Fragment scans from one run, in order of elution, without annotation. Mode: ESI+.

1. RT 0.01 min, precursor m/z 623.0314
m/z, Abundance
623.0287, 999
540.0030, 671
558.0179, 213
413.9872, 121
455.9920, 119
477.9796, 110
415.9750, 106
395.9713, 101
331.9481, 96

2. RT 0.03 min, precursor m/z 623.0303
m/z, Abundance
623.0349, 999
540.0093, 773
558.0170, 234
477.9841, 142
455.9873, 131
393.9714, 120
415.9690, 105
331.9568, 104
541.0046, 103
269.9355, 102
478.9710, 97
476.0123, 96

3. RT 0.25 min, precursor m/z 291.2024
m/z, Abundance
261.1494, 999
275.1676, 926
257.1545, 641
245.1515, 606
229.1539, 513
233.1468, 395
123.0871, 392
230.1611, 374
246.1577, 293
262.1535, 262
201.1487, 228
291.2021, 153
232.1407, 129
187.1328, 118
247.1686, 112
111.0861, 109
124.0944, 105
191.1250, 104
217.1482, 103
199.1361, 98
149.0966, 96
247.1378, 96

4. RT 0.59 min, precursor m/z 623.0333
m/z, Abundance
540.0093, 999
623.0358, 919
475.9941, 391
477.9894, 372
413.9799, 255
415.9824, 199
351.9535, 158
393.9643, 115

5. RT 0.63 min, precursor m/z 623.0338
m/z, Abundance
244.1272, 999
540.0016, 480
623.0273, 380
155.0762, 297
127.0819, 235
157.0926, 225
558.0129, 180
129.0976, 167
226.1186, 163
185.0896, 130
136.0676, 126
110.0668, 122
413.9810, 121
283.1390, 114
380.2183, 113
353.9570, 108
455.9883, 103
143.1145, 101
147.0721, 98
309.1297, 94
582.2889, 88
130.0440, 87

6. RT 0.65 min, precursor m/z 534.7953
m/z, Abundance
155.0782, 999
457.7570, 878
127.0821, 503
252.1317, 468
534.7950, 446
409.2355, 288
349.1862, 271
360.7016, 227
458.2615, 206
244.1263, 177
458.7562, 157
195.1085, 157
167.1131, 141
506.2840, 140
526.2985, 118
361.2053, 116
409.7440, 115
477.2766, 110
224.1327, 101
446.2469, 96
312.1758, 95
410.2299, 91

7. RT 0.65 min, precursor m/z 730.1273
m/z, Abundance
244.1281, 999
331.1598, 257
252.1344, 212
155.0779, 160
127.0818, 114
245.1303, 93
349.1884, 66
332.1631, 63
727.3916, 56
727.0402, 54
446.2380, 40
728.3193, 37
728.0436, 36
128.0839, 34

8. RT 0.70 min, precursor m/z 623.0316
m/z, Abundance
540.0059, 999
623.0355, 881
475.9973, 396
477.9897, 326
558.0138, 285
455.9879, 271
541.0092, 181
393.9716, 178
413.9719, 144
559.0135, 127

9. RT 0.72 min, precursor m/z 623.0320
m/z, Abundance
623.0337, 999
540.0034, 591
477.9849, 203
393.9682, 193
558.0146, 147
290.9265, 111
413.9681, 103
415.9738, 99
455.9829, 78
475.9915, 78

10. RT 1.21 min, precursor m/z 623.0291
m/z, Abundance
540.0054, 999
623.0306, 937
558.0179, 338
477.9900, 255
455.9839, 242
413.9718, 237
393.9701, 184
475.9906, 148
541.0026, 117
329.9552, 100
331.9490, 98
356.9545, 92
254.9339, 75
456.9873, 69
478.9778, 69
353.9538, 66
333.9425, 64
417.9601, 64
332.9338, 60
228.9452, 59
414.1445, 59
179.9817, 57

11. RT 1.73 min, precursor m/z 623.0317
m/z, Abundance
623.0342, 999
540.0053, 778
558.0157, 397
477.9845, 279
475.9925, 135
331.9500, 130
455.9804, 122
415.9718, 116
393.9642, 98
541.0156, 93
351.9729, 89
420.8003, 89
333.9468, 84
311.0662, 77
329.9615, 69
375.9566, 69
396.9501, 68
408.9957, 68
204.9710, 65
413.9780, 61
289.9308, 58
559.0271, 56

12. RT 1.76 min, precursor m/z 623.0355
m/z, Abundance
623.0277, 999
540.0062, 644
477.9850, 221
558.0101, 154
415.9637, 149
393.9723, 131
541.0266, 121
475.9924, 119
455.9847, 100
457.9812, 82
254.9200, 79
268.9211, 75
478.9849, 74
349.9648, 74
538.0330, 57
289.9426, 55
186.9578, 55
164.9326, 54
246.0806, 53
352.9443, 50
112.0492, 49
351.9522, 49

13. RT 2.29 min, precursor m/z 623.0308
m/z, Abundance
540.0055, 999
623.0339, 681
393.9652, 270
413.9799, 231
477.9883, 213
415.9738, 184
558.0142, 170
395.9527, 151
478.0299, 141
475.9921, 139
455.9830, 131
329.9548, 122
331.9472, 109
540.0607, 105
541.0045, 104
375.0103, 98
328.9357, 95
351.9570, 91
287.9398, 89
411.9780, 88
479.0055, 75
605.2142, 74

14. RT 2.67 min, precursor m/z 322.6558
m/z, Abundance
110.0673, 999
231.1192, 235
129.0978, 154
194.0907, 107
232.1338, 100
136.0710, 91
258.1002, 86
83.0583, 83
275.1208, 78
179.0890, 74
93.0407, 71
226.1092, 63
91.0480, 58
166.0575, 54
222.0950, 54
306.8957, 54
207.0835, 53
176.1147, 50
218.1198, 50
277.1283, 50
195.1154, 50
123.0463, 47

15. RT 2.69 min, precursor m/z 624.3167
m/z, Abundance
622.0286, 999
624.3145, 99
157.0919, 88
540.0061, 58
185.0890, 56
595.6378, 44
244.1254, 41
562.9616, 31
283.1740, 27
595.9864, 23
558.2827, 22
553.2837, 21
590.9670, 21
558.0059, 20
593.2874, 20

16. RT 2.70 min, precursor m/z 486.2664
m/z, Abundance
155.0781, 999
127.0835, 514
360.6987, 304
126.0518, 187
283.1787, 151
312.1771, 150
229.1573, 142
380.2313, 137
252.1331, 131
199.1741, 130
409.2247, 129
474.2422, 124
228.1317, 123
347.1716, 104
368.3408, 102
243.1338, 99
377.1807, 98
400.7120, 97
344.1971, 92
370.2097, 90
408.8805, 88
381.2206, 87

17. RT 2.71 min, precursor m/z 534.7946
m/z, Abundance
155.0763, 999
127.0824, 871
252.1309, 580
534.7939, 428
457.7518, 394
195.1129, 323
458.2575, 254
380.2267, 247
409.2297, 227
361.2125, 201
312.6806, 162
360.7007, 151
312.1798, 137
126.0491, 124
478.2740, 120
457.7943, 117
147.0754, 115
283.1740, 115
129.0983, 114
253.1319, 114
224.1358, 105
244.1245, 105

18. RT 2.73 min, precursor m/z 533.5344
m/z, Abundance
155.0776, 999
457.7546, 538
127.0812, 508
349.1800, 317
252.1294, 301
458.2584, 183
195.1127, 175
226.1262, 173
380.2222, 171
458.7668, 165
409.2269, 162
244.1222, 158
127.1012, 131
98.0530, 116
360.7021, 109
526.2461, 97
351.6712, 97
418.2405, 95
283.1711, 94
409.7333, 93
478.2943, 91
241.0802, 89

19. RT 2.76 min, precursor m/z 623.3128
m/z, Abundance
244.1264, 999
245.1294, 201
155.0777, 157
331.1598, 143
147.0760, 122
542.2731, 104
477.9842, 73
516.9266, 65
303.1531, 60
623.3177, 60
290.9307, 59
432.2430, 54
599.8218, 51
620.3149, 50
278.1118, 46
590.6179, 46
618.3530, 45
535.9340, 45
185.0957, 44
617.9758, 44
621.7994, 44
539.9989, 43

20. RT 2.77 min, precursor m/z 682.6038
m/z, Abundance
157.0926, 999
682.5991, 762
185.0907, 594
244.1254, 367
155.0773, 215
127.0824, 194
283.1744, 178
661.0981, 170
186.1182, 152
660.8438, 146
678.0947, 133
623.3550, 115
636.5776, 111
380.7020, 110
565.3030, 107
409.2307, 103
526.3143, 102
680.3161, 98
508.2764, 96
283.1438, 95
661.3484, 94
415.2190, 93

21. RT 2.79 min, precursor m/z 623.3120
m/z, Abundance
244.1241, 999
155.0784, 197
617.9691, 158
195.1137, 156
147.0712, 148
127.0835, 137
130.0453, 132
152.0533, 127
612.3388, 123
542.2688, 120
477.9820, 117
181.0953, 106
157.1098, 105
577.5245, 100
245.1300, 97
391.6714, 96
601.2104, 95
498.2440, 94
617.2957, 92
563.7285, 91
392.1530, 89
477.0084, 87

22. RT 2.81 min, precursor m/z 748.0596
m/z, Abundance
748.0576, 999
155.0771, 545
696.3695, 473
252.1304, 301
127.0831, 282
696.6992, 248
697.0488, 192
341.1836, 126
253.1336, 99
244.1335, 86
595.9105, 84
634.6673, 80
711.3495, 77
147.0720, 73
646.3519, 69
691.3373, 68
709.1712, 67
744.8969, 66
128.0831, 65
317.1483, 65
715.2908, 65
718.8475, 65

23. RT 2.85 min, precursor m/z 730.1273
m/z, Abundance
244.1270, 999
331.1583, 270
155.0781, 268
252.1307, 191
127.0821, 179
245.1309, 133
147.0720, 87
156.0784, 44
332.1627, 44
349.1855, 40
623.6725, 35
726.3635, 35
185.0870, 34
477.7705, 34
730.1349, 34
226.1128, 32
227.1028, 32
350.1871, 29
313.1463, 28
516.2434, 27
688.0974, 26
536.9520, 25

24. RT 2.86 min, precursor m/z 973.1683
m/z, Abundance
973.1688, 999
244.1241, 75
921.8132, 69
736.2116, 63
970.0327, 57
380.2228, 44
252.1456, 44
925.2346, 43
718.5842, 43
945.7695, 42
722.0200, 42
208.0577, 41
623.0085, 39
820.0953, 38
926.1844, 37
971.3894, 37
764.5553, 36
534.1819, 36
921.4849, 36
936.1099, 35
827.0951, 33
841.6754, 33

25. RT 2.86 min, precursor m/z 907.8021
m/z, Abundance
907.7993, 999
244.1257, 128
867.8336, 115
875.9304, 108
902.4658, 100
260.1620, 98
784.9783, 98
763.8975, 92
277.1696, 84
877.4897, 76
797.2554, 73
804.1240, 73
713.5148, 72
904.9656, 72
768.3865, 72
770.6895, 71
291.1429, 70
489.1537, 70
379.2075, 68
763.3828, 68
96.9170, 67
591.2691, 67

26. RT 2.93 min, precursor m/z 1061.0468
m/z, Abundance
1061.0452, 999
1057.5217, 150
993.3778, 135
292.0934, 134
775.2786, 128
204.0866, 118
523.7552, 115
612.8260, 114
1016.7254, 106
1017.7758, 106
950.2643, 105
961.3582, 101
529.2724, 100
895.5077, 99
1049.0359, 98
775.3280, 97
857.0912, 96
1056.1798, 96
941.5912, 94
1015.4122, 94
366.1379, 92
676.3982, 90

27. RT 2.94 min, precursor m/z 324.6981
m/z, Abundance
110.0666, 999
247.1298, 195
232.1190, 159
129.0959, 144
158.0908, 129
155.0856, 106
234.1645, 105
84.0370, 103
103.0481, 103
225.0970, 101
261.1448, 96
262.1256, 96
239.1058, 89
211.0977, 86
229.0931, 86
252.1825, 86
176.0718, 85
299.1649, 84
148.0707, 82
180.1029, 82
138.1545, 81
167.0831, 81

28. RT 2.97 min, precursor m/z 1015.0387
m/z, Abundance
1015.0328, 999
885.8502, 133
853.3281, 117
126.0526, 108
505.0097, 102
869.5178, 102
822.1356, 99
883.0555, 99
1011.4430, 95
864.8565, 93
914.4014, 93
954.8007, 90
986.9255, 88
760.5096, 87
696.2560, 86
835.0432, 85
922.0173, 82
750.3500, 81
886.4323, 81
788.3967, 80
339.1060, 79
418.1962, 79

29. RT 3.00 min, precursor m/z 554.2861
m/z, Abundance
554.2902, 999
213.1203, 152
505.7583, 132
84.0361, 108
263.0950, 106
506.2597, 99
506.8745, 90
214.1145, 88
438.7355, 78
190.0930, 70
498.8434, 66
273.1581, 65
539.5317, 64
439.2049, 62
495.7981, 62
407.2084, 62
147.0735, 61
534.6901, 61
536.2380, 60
121.0768, 58
187.1001, 58
492.3015, 58

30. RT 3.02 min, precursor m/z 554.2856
m/z, Abundance
554.2864, 999
213.1222, 182
358.1827, 134
539.7189, 122
508.8269, 118
277.1192, 111
230.1168, 109
551.3392, 100
441.1900, 98
230.1791, 94
503.1339, 94
129.1004, 92
173.0890, 90
550.8112, 89
369.6550, 87
130.0997, 85
446.8879, 84
242.1085, 83
545.2266, 83
511.2903, 81
528.7893, 81
438.9048, 80

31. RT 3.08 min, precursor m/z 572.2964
m/z, Abundance
291.1430, 999
292.1502, 240
203.0970, 105
231.0929, 93
456.2168, 90
173.1265, 80
472.7591, 79
279.0926, 73
270.1443, 69
214.9132, 67
509.2921, 67
301.0781, 67
247.1112, 66
521.7577, 64
523.1819, 60
136.0746, 59
520.7375, 57
184.0667, 57
537.7972, 55
501.5887, 54
568.8735, 54
536.9731, 53

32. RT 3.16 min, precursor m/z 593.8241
m/z, Abundance
593.8224, 999
229.1137, 750
535.2869, 495
406.7312, 434
483.3345, 281
183.1083, 269
230.1092, 248
585.8037, 242
397.7290, 176
470.7559, 175
535.7820, 174
247.1236, 173
462.2583, 173
592.2727, 169
129.0962, 148
576.2936, 147
527.2686, 143
518.2676, 140
398.2354, 138
526.7685, 136
188.0633, 134
455.3340, 134

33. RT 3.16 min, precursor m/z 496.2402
m/z, Abundance
136.0714, 999
202.0793, 439
188.0676, 366
320.1177, 242
110.0657, 235
185.0525, 208
157.0568, 201
250.1165, 196
167.0440, 158
115.0452, 156
174.0831, 137
91.0508, 120
208.0649, 118
467.2427, 115
253.1704, 114
209.0903, 113
112.0816, 110
233.0882, 109
84.0390, 107
473.2613, 106
444.2579, 101
295.1861, 100

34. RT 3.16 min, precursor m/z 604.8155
m/z, Abundance
604.8127, 999
136.0740, 217
536.7799, 204
358.1622, 183
587.2918, 154
545.7846, 143
295.1690, 142
603.3051, 123
258.1085, 113
114.0886, 110
409.2139, 101
248.0924, 97
475.2819, 97
444.2292, 96
602.3411, 94
522.7942, 93
287.1346, 86
186.1237, 85
406.7210, 85
215.1371, 84
417.2479, 84
583.8551, 83

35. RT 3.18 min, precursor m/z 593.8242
m/z, Abundance
229.1175, 999
593.8268, 852
535.2896, 540
483.3295, 436
247.1245, 326
118.0835, 279
407.2371, 268
585.3173, 249
470.7617, 230
535.7891, 217
230.1118, 215
591.8333, 204
526.7721, 189
397.7394, 187
183.1107, 186
129.0992, 184
584.8208, 180
370.2467, 171
384.7220, 163
415.2444, 158
527.2716, 157
461.7499, 156

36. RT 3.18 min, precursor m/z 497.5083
m/z, Abundance
188.0668, 999
202.0803, 775
136.0717, 498
295.1634, 454
205.0908, 213
365.1451, 198
201.1200, 192
129.0947, 162
467.2545, 158
187.1022, 153
159.0829, 147
461.9225, 146
203.0824, 145
485.4896, 143
185.0474, 143
458.9178, 139
438.7492, 130
132.0751, 129
146.0583, 126
492.9125, 126
415.2206, 122
338.1330, 119

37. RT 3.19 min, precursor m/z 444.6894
m/z, Abundance
202.0791, 999
136.0711, 753
229.1539, 357
365.1434, 341
231.0578, 282
133.0549, 216
185.0522, 184
428.1319, 170
320.1256, 165
157.0599, 133
173.1264, 127
229.1172, 124
115.0434, 120
337.1508, 102
129.0954, 98
406.2209, 90
249.1567, 88
187.1406, 79
251.1013, 78
346.1760, 77
284.1575, 75
347.1461, 73

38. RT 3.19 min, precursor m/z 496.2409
m/z, Abundance
202.0798, 999
188.0686, 966
136.0714, 930
159.0870, 362
295.1632, 315
205.0940, 294
439.2532, 249
157.0557, 217
403.1982, 216
461.9126, 216
457.9177, 206
395.2199, 193
493.2783, 186
129.1006, 177
216.0997, 176
487.4829, 163
467.9244, 157
461.7487, 154
94.0639, 152
186.1215, 149
253.1161, 148
433.7608, 146

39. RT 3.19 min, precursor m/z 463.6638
m/z, Abundance
419.1548, 999
455.1475, 712
463.6624, 585
404.1447, 393
347.1344, 350
261.1046, 240
404.6545, 240
362.1512, 210
398.1299, 195
215.1358, 136
383.1410, 121
270.1101, 116
419.6564, 113
84.0738, 112
379.1710, 112
129.0996, 105
297.1581, 105
420.1611, 105
353.1426, 95
428.1861, 92
402.6585, 89
426.1386, 88

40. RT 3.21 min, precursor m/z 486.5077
m/z, Abundance
188.0668, 999
473.2537, 279
467.9085, 250
146.0578, 211
293.1614, 186
205.0916, 174
458.2532, 153
381.8792, 143
453.2361, 132
110.0689, 116
462.2458, 113
467.2522, 112
84.0743, 110
367.8790, 106
226.1208, 105
375.9467, 105
84.0377, 104
458.9178, 103
455.7666, 96
159.0861, 95
446.2458, 95
136.0710, 94

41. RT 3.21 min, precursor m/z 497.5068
m/z, Abundance
188.0668, 999
467.9155, 319
467.2533, 295
472.9211, 288
458.2508, 276
205.0958, 264
136.0697, 217
110.0672, 209
159.0873, 192
495.2683, 173
189.0705, 161
350.9433, 158
473.2451, 156
495.5895, 145
457.9149, 139
480.9330, 127
385.7200, 126
201.1200, 125
202.0801, 125
195.1062, 123
342.1719, 118
495.9316, 116

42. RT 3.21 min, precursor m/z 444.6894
m/z, Abundance
229.1516, 999
202.0790, 806
136.0716, 602
365.1433, 412
215.1347, 317
133.0547, 251
188.0712, 244
187.1410, 229
428.1357, 219
214.1151, 213
185.0527, 201
366.1448, 156
279.0928, 150
226.1535, 144
362.8708, 144
173.1240, 136
187.1067, 128
116.0678, 128
348.1137, 128
101.0661, 124
415.2201, 119
249.1620, 112

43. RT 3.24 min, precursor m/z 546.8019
m/z, Abundance
188.0680, 999
205.0948, 677
405.8719, 483
544.2775, 346
183.1463, 307
415.2115, 280
199.1772, 265
201.1222, 227
136.0698, 223
215.1388, 216
325.1913, 216
189.0732, 207
396.8704, 205
545.2825, 205
440.7003, 180
544.7763, 177
86.0902, 160
203.1037, 160
399.1895, 147
101.0647, 145
173.1212, 144
182.0820, 140

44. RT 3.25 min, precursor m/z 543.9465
m/z, Abundance
188.0673, 999
205.0956, 393
396.8705, 222
405.8721, 203
129.1010, 192
189.0704, 151
231.0960, 148
86.0923, 147
227.1766, 146
201.1162, 137
414.2199, 137
199.1744, 135
185.1599, 133
159.0917, 129
530.2800, 127
406.2047, 125
465.7544, 122
215.1329, 120
353.8453, 118
211.1365, 117
258.0993, 112
272.1354, 110

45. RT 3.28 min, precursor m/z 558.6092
m/z, Abundance
188.0685, 999
544.2739, 376
205.0991, 279
358.1654, 242
406.2022, 237
544.7834, 227
201.1170, 199
214.1527, 196
255.1084, 187
229.1142, 186
357.1688, 180
551.7928, 170
200.0981, 166
120.0758, 161
550.2316, 161
202.1233, 156
189.0793, 153
215.1364, 151
183.1468, 149
462.1917, 147
187.0796, 138
200.1378, 138

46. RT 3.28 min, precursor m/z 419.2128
m/z, Abundance
188.0702, 999
159.0871, 579
129.0977, 332
146.0576, 326
110.0670, 306
406.1980, 244
205.0942, 240
189.0689, 239
189.1201, 229
344.1889, 198
397.9600, 173
198.1137, 170
274.1319, 169
310.8313, 151
384.8790, 143
408.2174, 141
118.0792, 138
383.4502, 138
141.0646, 136
352.2101, 135
403.9840, 132
400.1477, 131

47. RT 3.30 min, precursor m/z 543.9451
m/z, Abundance
188.0667, 999
405.8692, 525
205.0953, 399
406.2048, 293
159.0891, 279
367.1908, 256
189.0722, 247
272.1349, 226
183.1471, 217
396.8760, 195
206.0966, 188
255.1085, 179
530.2734, 140
530.7705, 138
368.8554, 136
415.2323, 131
310.8323, 129
438.2234, 126
320.1645, 120
201.1180, 115
132.0781, 106
363.1817, 106

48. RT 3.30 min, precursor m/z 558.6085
m/z, Abundance
188.0667, 999
205.0964, 402
228.1320, 379
479.7520, 318
544.7750, 282
229.1128, 207
331.1931, 197
405.8657, 190
420.8630, 190
544.2702, 180
390.8594, 170
471.2674, 169
367.6938, 168
358.2082, 167
187.1446, 165
201.1259, 159
227.1000, 153
453.2146, 153
404.1910, 149
470.2764, 148
492.4868, 147
556.9189, 142

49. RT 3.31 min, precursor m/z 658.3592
m/z, Abundance
658.3624, 999
279.1305, 588
435.2504, 203
481.2885, 146
519.2977, 134
519.8030, 119
483.7924, 108
544.2713, 101
280.1327, 99
655.6428, 84
578.3373, 77
386.7355, 71
460.2548, 68
338.2031, 67
484.2781, 64
545.3699, 57
225.1140, 54
365.1498, 54
611.5650, 54
327.2099, 54
631.5942, 53
438.8715, 51

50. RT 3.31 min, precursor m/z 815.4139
m/z, Abundance
815.4144, 999
514.2547, 155
813.3534, 104
813.0665, 100
676.8027, 96
578.5575, 82
714.2329, 82
782.2229, 82
728.8159, 77
201.1241, 74
544.6075, 69
228.1276, 67
652.2335, 65
289.1373, 65
575.9920, 61
677.2519, 60
528.2205, 59
729.6298, 59
152.0469, 58
476.2787, 58
763.8646, 58
344.1819, 57

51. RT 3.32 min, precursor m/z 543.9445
m/z, Abundance
188.0676, 999
405.8693, 362
205.0945, 325
159.0878, 230
406.2017, 167
255.1060, 139
367.1961, 136
189.0724, 119
183.1463, 113
479.7526, 108
146.0574, 103
368.8571, 100
272.1336, 97
396.8685, 93
211.1414, 93
466.9157, 91
530.2739, 80
415.2274, 79
201.1184, 78
400.1914, 76
363.1813, 72
480.2560, 66

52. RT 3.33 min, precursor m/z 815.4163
m/z, Abundance
815.4105, 999
704.9686, 142
812.8679, 95
561.6749, 89
602.7437, 85
696.3525, 84
726.6312, 83
456.2211, 82
711.0809, 82
504.2223, 80
795.0933, 80
584.2347, 79
614.3203, 77
762.2979, 73
808.6514, 73
370.2498, 73
532.2588, 73
579.3336, 70
651.9360, 70
686.1871, 70
663.2635, 68
673.9556, 68

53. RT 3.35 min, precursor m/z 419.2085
m/z, Abundance
188.0689, 999
272.1328, 369
115.0813, 352
110.0656, 349
255.1020, 347
181.0922, 337
320.1662, 327
367.1976, 292
130.0615, 283
355.1601, 281
146.0550, 273
353.1987, 234
415.7254, 213
205.0931, 200
132.0815, 187
111.0715, 183
136.0711, 181
159.0893, 178
84.0365, 168
345.1852, 165
189.0711, 155
219.1278, 148

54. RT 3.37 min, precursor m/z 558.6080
m/z, Abundance
188.0669, 999
205.0950, 537
544.2736, 299
405.8693, 273
406.2009, 162
544.7772, 156
189.0702, 132
183.1476, 127
479.7545, 126
552.7929, 124
438.2177, 105
367.6966, 98
159.0893, 95
228.1305, 84
255.1077, 84
530.2793, 81
480.2483, 80
367.1949, 79
399.8685, 77
310.8431, 67
400.1914, 66
465.7596, 63

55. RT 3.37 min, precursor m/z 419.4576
m/z, Abundance
188.0682, 999
367.1934, 421
159.0880, 418
255.1049, 292
272.1335, 274
353.1964, 256
146.0536, 243
310.8355, 237
144.0779, 231
120.0751, 201
367.6906, 199
189.0737, 181
363.1823, 158
110.0655, 136
405.8671, 120
353.8413, 119
205.0921, 115
187.0899, 97
320.1709, 96
296.1814, 93
359.1909, 92
346.6902, 90

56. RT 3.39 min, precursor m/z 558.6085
m/z, Abundance
188.0662, 999
205.0953, 348
544.7772, 266
189.0701, 232
255.1083, 230
544.2687, 224
159.0870, 198
367.1936, 198
405.8667, 195
183.1442, 148
479.7516, 135
267.1318, 129
264.1304, 126
415.2284, 117
406.2005, 116
481.2566, 98
540.2582, 97
368.8566, 89
206.0952, 89
535.7546, 87
268.1317, 85
400.2193, 85

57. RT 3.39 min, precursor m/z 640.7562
m/z, Abundance
248.0847, 999
411.1522, 450
136.0716, 387
279.0930, 355
133.0562, 332
524.2336, 200
393.1397, 183
277.1550, 173
585.2338, 164
231.0572, 162
336.1150, 160
392.1848, 138
594.2134, 131
422.1625, 119
518.2324, 115
480.1586, 114
632.2436, 110
213.0503, 109
173.0489, 105
525.2407, 104
308.1238, 100
251.1007, 99

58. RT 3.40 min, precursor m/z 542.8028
m/z, Abundance
231.0974, 999
199.1765, 800
203.1017, 665
188.0673, 554
120.0777, 335
211.1402, 310
302.1354, 299
510.2848, 280
173.0867, 251
183.1461, 249
201.1249, 247
86.0931, 219
383.2245, 212
325.1865, 205
140.0701, 194
538.5482, 192
205.1081, 191
266.1075, 190
528.2954, 190
445.2449, 187
344.1827, 170
487.9274, 169

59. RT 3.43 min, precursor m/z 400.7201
m/z, Abundance
173.1258, 999
110.0678, 379
254.1598, 316
237.1284, 260
324.1547, 218
258.0995, 215
235.1149, 214
155.0898, 190
384.1892, 175
267.1118, 163
203.0984, 162
373.2353, 152
302.1629, 150
380.1723, 149
86.0898, 143
359.2137, 142
195.1082, 130
143.1151, 124
102.0509, 121
379.1895, 118
201.1226, 112
166.0635, 110

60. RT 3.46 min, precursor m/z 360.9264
m/z, Abundance
201.1204, 999
110.0694, 217
120.0766, 159
183.1135, 134
173.1227, 132
156.0989, 127
116.0664, 117
229.1180, 117
249.0934, 108
130.9991, 101
254.1575, 88
336.6572, 87
259.1367, 84
141.1026, 82
185.1278, 80
263.1347, 78
350.8479, 76
239.1049, 71
173.0875, 71
277.1359, 71
129.1016, 69
142.0834, 69

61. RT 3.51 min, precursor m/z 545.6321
m/z, Abundance
132.0969, 999
215.1000, 855
86.0911, 509
329.1407, 455
245.1877, 390
187.1043, 379
101.0642, 297
215.1432, 251
524.7646, 238
230.0784, 225
242.1463, 222
522.7805, 200
173.0881, 197
458.2374, 193
449.2233, 185
531.7773, 182
229.1277, 177
523.2778, 169
263.1416, 168
417.2337, 168
84.0395, 163
187.1432, 162

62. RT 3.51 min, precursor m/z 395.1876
m/z, Abundance
235.1131, 999
225.0942, 973
372.1651, 571
110.0671, 556
136.0701, 484
197.1012, 483
207.1188, 412
201.1158, 187
195.0785, 172
166.0545, 154
137.0706, 146
239.1217, 145
287.8531, 143
173.0844, 139
244.1276, 136
194.0826, 135
263.1346, 132
207.0911, 127
384.1905, 119
256.1345, 118
267.1097, 118
379.1857, 116

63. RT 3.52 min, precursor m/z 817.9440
m/z, Abundance
817.9410, 999
816.4269, 117
795.6268, 87
629.3438, 82
767.2729, 81
102.0475, 80
749.5463, 78
615.4301, 78
669.3304, 76
482.5736, 74
611.6974, 74
743.3759, 68
718.2101, 67
635.5352, 66
648.6133, 65
690.3083, 65
698.1403, 64
735.3495, 64
771.7364, 64
815.8578, 64
245.1848, 63
696.6811, 62

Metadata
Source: Homo sapiens
MS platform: maXis
Study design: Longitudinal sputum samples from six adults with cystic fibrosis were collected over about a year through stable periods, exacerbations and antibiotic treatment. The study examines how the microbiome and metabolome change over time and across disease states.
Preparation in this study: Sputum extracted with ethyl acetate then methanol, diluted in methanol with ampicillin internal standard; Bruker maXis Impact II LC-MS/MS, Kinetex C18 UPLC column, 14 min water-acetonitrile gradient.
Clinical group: cystic fibrosis
Extract: ethyl acetate and methanol
Material: sputum
Method: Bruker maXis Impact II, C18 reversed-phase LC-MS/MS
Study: Longitudinal CF Sputum Samples
Keywords: Cystic Fibrosis
